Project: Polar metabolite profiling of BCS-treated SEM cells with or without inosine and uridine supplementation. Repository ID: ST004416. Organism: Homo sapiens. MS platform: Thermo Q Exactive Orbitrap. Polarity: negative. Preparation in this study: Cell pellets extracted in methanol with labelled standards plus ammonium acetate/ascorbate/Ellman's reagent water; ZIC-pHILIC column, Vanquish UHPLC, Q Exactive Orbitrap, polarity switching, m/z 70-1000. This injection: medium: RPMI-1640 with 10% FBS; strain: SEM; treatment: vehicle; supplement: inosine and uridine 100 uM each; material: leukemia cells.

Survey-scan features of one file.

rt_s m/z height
716 122.992 2.4e6
716 108.005 1.9e6
716 198.987 1.5e6
717 197.987 3.7e8
718 151.995 2.2e6
719 153.998 8.6e7
719 124.000 1.1e7
719 106.997 8.2e6
723 197.979 1.9e6
723 197.999 1.6e6
724 116.984 2.5e6
730 94.981 3.9e6
737 116.984 6.3e6
737 337.041 4.4e6
747 198.005 1.7e6
754 189.005 7.0e6
760 175.026 1.7e7
764 347.026 1.0e7
777 127.005 3.5e6
784 337.041 3.2e6
788 320.063 7.3e6
788 302.052 3.2e6
798 289.020 2.2e6
823 347.026 4.5e6
832 94.981 3.6e6
844 173.105 2.1e6
859 94.981 3.4e6
904 410.960 9.6e6
908 94.981 3.5e6
978 94.981 3.4e6
1007 94.981 3.5e6
1011 94.981 3.5e6
1030 94.981 3.3e6
